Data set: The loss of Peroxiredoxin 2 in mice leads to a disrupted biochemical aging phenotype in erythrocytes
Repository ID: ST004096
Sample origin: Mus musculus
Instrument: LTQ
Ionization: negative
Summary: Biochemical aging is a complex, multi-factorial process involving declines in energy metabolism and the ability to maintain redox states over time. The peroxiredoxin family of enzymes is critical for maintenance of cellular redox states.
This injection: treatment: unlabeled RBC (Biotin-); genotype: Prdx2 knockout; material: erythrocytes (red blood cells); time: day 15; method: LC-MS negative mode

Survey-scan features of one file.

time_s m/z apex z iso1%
285 145.0 5.2e4 - -
288 424.8 9.5e4 1 10
288 362.9 3.9e4 - -
289 311.1 2.9e4 1 34
290 299.3 1.9e4 1 29
291 313.2 3.8e4 1 21
293 122.3 1.8e4 - -
295 190.3 7.3e6 1 11
295 189.5 1.8e6 - -
295 236.1 6.8e4 1 20
295 381.2 3.4e4 1 23
295 235.2 2.9e4 - -
295 380.3 2.5e4 - -
296 188.5 1.8e5 - -
296 187.4 2.5e4 - -
296 257.2 2.5e4 1 28
296 250.8 1.7e4 - -
296 106.4 3.9e4 - -
297 297.2 2.3e5 1 18
297 171.2 7.8e4 - -
298 311.1 1.9e4 - -
300 645.1 5.1e4 1 49
301 339.2 2.7e4 1 13
301 474.7 6.8e4 1 13
301 412.8 4.0e4 1 11
302 257.2 2.9e4 1 18
303 407.3 2.0e4 1 27
304 211.1 2.3e4 - -
304 447.2 1.8e4 1 21
304 279.2 7.2e4 1 21
304 271.2 5.4e4 1 22
304 292.0 2.1e4 - -
304 316.3 2.0e4 - -
305 299.2 2.1e4 1 25
305 311.3 1.6e4 - -
305 339.2 8.2e4 - -
306 377.8 5.1e4 - -
307 335.0 1.7e4 - -
307 277.1 6.9e5 1 18
307 338.7 3.1e5 1 16
307 194.1 5.3e4 1 18
307 185.2 3.7e4 - -
307 341.1 2.1e4 1 25
308 149.2 5.9e4 - -
308 353.3 2.1e4 - -
308 249.2 3.7e5 1 16
308 310.9 3.0e5 1 21
308 310.2 5.7e4 - -
308 263.2 2.9e4 1 24
309 742.2 7.4e4 1 42
309 301.1 2.3e4 - -
309 363.0 1.9e4 - -
310 362.8 3.5e4 - -
310 325.2 2.5e4 - -
310 378.5 3.3e4 1 40
310 367.3 7.8e4 1 21
310 266.4 1.7e4 - -
311 290.2 2.4e4 - -
312 463.6 3.5e4 - -
312 402.2 3.3e4 - -
312 355.2 1.9e4 - -
312 305.2 1.8e4 1 27
312 222.4 3.1e4 - -
312 316.7 1.7e4 - -
313 381.3 3.6e5 1 23
313 398.3 2.0e4 - -
313 199.2 5.2e5 1 12
313 319.4 7.5e4 1 21
313 330.6 2.7e4 - -
313 367.3 2.4e4 1 36
313 343.2 1.7e4 1 29
314 646.1 1.4e5 1 42
314 632.1 2.4e4 1 49
314 295.2 3.0e4 - -
315 269.3 4.1e4 1 26
315 387.1 2.2e4 1 32
315 456.6 6.9e5 1 17
315 412.9 1.3e5 1 24
315 455.3 5.3e4 - -
315 395.3 5.0e4 1 28
315 453.2 4.4e4 - -
315 478.1 3.4e4 1 35
315 412.2 3.0e4 - -
315 454.4 2.8e4 - -
315 474.4 2.6e4 - -
315 444.4 2.2e4 - -
315 443.5 2.2e4 - -
315 326.4 2.0e4 - -
315 487.0 1.9e4 - -
315 473.5 1.7e4 - -
316 265.3 4.2e4 1 23
316 357.1 3.3e4 - -
316 397.3 2.7e4 - -
316 417.2 2.6e4 1 40
316 358.2 2.0e4 - -
316 488.1 1.9e4 - -
316 297.3 1.1e5 1 18
316 296.3 7.3e4 - -
316 225.2 6.1e4 1 18
316 358.7 3.1e4 - -
316 250.4 2.7e4 - -
316 366.3 2.5e4 - -
316 730.4 2.2e4 1 65
316 175.0 2.7e4 - -
316 238.4 2.0e4 - -
316 561.3 1.7e4 1 27
317 183.2 2.5e4 - -
317 439.3 2.2e4 - -
317 440.4 2.2e4 - -
317 304.5 1.9e4 - -
317 213.2 3.6e7 1 13
317 426.8 1.5e6 1 25
317 258.9 4.1e5 1 19
317 328.2 6.1e4 - -
317 258.3 4.3e4 - -
317 532.1 3.3e4 - -
317 320.6 2.7e4 - -
317 391.6 2.7e4 - -
317 411.3 2.5e4 - -
317 348.8 2.3e4 - -
317 359.4 2.3e4 - -
317 153.2 2.2e4 - -
317 400.1 2.0e4 - -
317 155.1 2.0e4 - -
317 859.6 2.0e4 - -
317 389.1 1.7e4 - -
318 310.4 6.3e4 - -
318 279.3 3.8e4 - -
318 545.1 2.4e4 - -
318 373.1 2.4e4 - -
318 401.2 2.4e4 - -
318 449.6 1.6e4 - -
318 277.2 2.0e5 - -
318 299.3 1.4e5 1 30
318 338.3 6.2e4 - -
318 341.1 2.8e4 1 32
318 547.5 2.6e4 - -
318 137.1 1.8e4 - -
318 399.0 6.8e4 - -
318 359.2 6.0e4 - -
318 460.5 3.5e4 - -
319 409.4 8.6e4 1 36
319 383.0 4.2e4 - -
319 275.2 2.4e4 - -
319 457.1 1.7e4 - -
319 311.2 2.3e5 1 21
319 385.2 1.1e5 1 24
319 372.8 6.7e4 - -
319 384.4 3.2e4 - -
319 372.3 2.9e4 - -
319 251.3 1.9e4 - -
320 324.3 4.7e4 - -
320 423.4 2.3e4 - -
320 421.3 7.1e4 - -
320 422.3 4.9e4 - -
320 239.3 4.3e4 1 17
320 858.4 3.2e4 - -
320 321.3 3.0e4 - -
320 506.2 2.4e4 - -
320 467.4 2.2e4 - -
321 254.4 1.2e7 1 15
321 253.5 4.7e6 - -
321 252.6 1.0e6 - -
321 509.3 4.4e5 1 41
321 508.3 3.5e5 - -
321 251.5 2.3e5 - -
321 300.2 1.4e5 - -
321 507.5 1.1e5 - -
321 299.4 8.2e4 - -
321 352.4 5.9e4 - -
321 250.5 5.7e4 - -
321 468.2 4.0e4 1 30
321 179.1 2.5e4 - -
321 249.4 2.4e4 - -
321 314.2 2.1e4 - -
321 291.3 1.8e5 1 22
321 352.8 1.3e5 1 23
321 273.1 2.4e4 - -
321 309.2 2.2e4 - -
321 227.3 1.8e6 1 14
321 455.1 4.1e4 1 38
321 338.5 3.4e4 - -
322 277.3 2.7e5 1 16
322 417.4 1.7e4 - -
322 301.3 2.8e5 1 27
323 325.2 3.2e5 1 20
323 386.8 8.7e4 - -
323 568.2 7.7e4 1 28
323 293.3 5.3e4 1 21
323 544.2 2.0e5 1 30
323 453.4 2.7e4 - -
324 619.4 5.8e4 1 64
324 555.3 2.6e4 1 29
324 253.3 6.4e5 - -
324 305.3 1.3e5 1 23
324 271.4 3.2e4 - -
324 489.5 2.7e4 - -
324 398.5 2.3e4 - -
324 531.3 2.0e4 1 52
324 369.2 2.0e4 - -
